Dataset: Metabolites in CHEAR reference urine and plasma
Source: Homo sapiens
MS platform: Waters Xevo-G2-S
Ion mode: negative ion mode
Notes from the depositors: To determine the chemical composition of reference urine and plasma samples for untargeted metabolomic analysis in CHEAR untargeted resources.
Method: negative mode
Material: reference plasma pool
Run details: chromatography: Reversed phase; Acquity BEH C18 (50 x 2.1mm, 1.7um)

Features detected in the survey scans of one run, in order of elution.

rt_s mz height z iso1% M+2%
27 815.043 2.3e3 - - -
27 1049.067 2.3e3 - - -
27 559.043 2.2e3 - - -
27 604.998 2.1e3 - - -
27 351.016 2.1e3 - - -
27 983.060 2.1e3 - - -
27 659.044 2.0e3 - - -
28 393.000 5.7e3 - - -
28 389.003 5.2e3 - - -
28 230.981 4.2e3 - - -
28 489.008 3.9e3 - - -
28 373.021 3.8e3 - - -
28 276.991 3.6e3 - - -
28 467.024 3.5e3 - - -
28 579.014 3.4e3 - - -
28 759.048 3.4e3 - - -
28 486.995 3.2e3 - - -
28 336.993 3.1e3 - - -
28 312.991 3.0e3 - - -
28 733.020 3.0e3 - - -
28 345.007 2.7e3 - - -
28 705.046 2.6e3 - - -
28 703.015 2.5e3 - - -
28 513.023 2.3e3 - - -
28 627.014 2.3e3 - - -
28 943.043 2.2e3 - - -
28 879.063 2.2e3 - - -
28 731.022 2.2e3 - - -
28 665.026 2.1e3 - - -
28 831.063 2.0e3 - - -
28 763.016 2.0e3 - - -
29 358.995 4.8e3 - - -
29 318.990 4.1e3 - - -
29 405.016 4.1e3 - - -
29 837.054 3.9e3 - - -
29 585.009 3.9e3 - - -
29 435.016 3.7e3 - - -
29 909.062 3.6e3 - - -
29 305.021 3.3e3 - - -
29 755.046 3.3e3 - - -
29 419.024 3.2e3 - - -
29 603.013 3.1e3 - - -
29 519.020 2.9e3 - - -
29 543.025 2.8e3 - - -
29 499.030 2.7e3 - - -
29 237.002 2.6e3 - - -
29 685.023 2.6e3 - - -
29 295.003 2.4e3 - - -
29 809.040 2.3e3 - - -
29 518.996 2.3e3 - - -
29 579.034 2.2e3 - - -
29 635.038 2.1e3 - - -
30 180.926 3.0e3 - - -
30 769.061 1.9e3 - - -
32 563.012 3.5e3 - - -
32 401.007 2.5e3 - - -
33 939.069 2.5e3 - - -
33 619.015 2.3e3 - - -
35 821.039 2.4e3 - - -
35 370.999 2.4e3 - - -
35 587.013 2.1e3 - - -
36 991.069 2.2e3 - - -
39 925.045 3.1e3 - - -
39 847.020 2.9e3 - - -
39 483.013 2.6e3 - - -
40 457.001 3.9e3 - - -
42 847.062 1.5e4 - - -
42 396.999 1.4e4 - - -
42 659.048 1.4e4 - - -
42 653.026 1.3e4 - - -
42 829.015 1.3e4 - - -
42 677.052 1.2e4 - - -
42 857.034 1.2e4 - - -
42 529.024 1.2e4 - - -
42 474.994 1.2e4 - - -
42 1015.063 1.2e4 - - -
42 983.068 1.1e4 - - -
42 927.055 1.1e4 - - -
42 528.998 1.1e4 - - -
42 897.042 1.1e4 - - -
42 777.027 1.1e4 - - -
42 839.032 1.1e4 - - -
42 1001.059 1.1e4 - - -
42 509.016 1.0e4 - - -
42 981.046 1.0e4 - - -
42 987.075 1.0e4 - - -
42 755.030 1.0e4 - - -
42 575.029 1.0e4 - - -
42 835.064 1.0e4 - - -
42 763.010 9.9e3 - - -
42 785.029 9.8e3 - - -
42 875.051 9.6e3 - - -
42 613.007 9.3e3 - - -
42 967.037 9.3e3 - - -
42 769.039 8.7e3 - - -
42 468.982 8.5e3 - - -
43 759.030 1.5e4 - - -
43 323.005 1.5e4 - - -
43 715.033 1.4e4 - - -
43 577.015 1.4e4 - - -
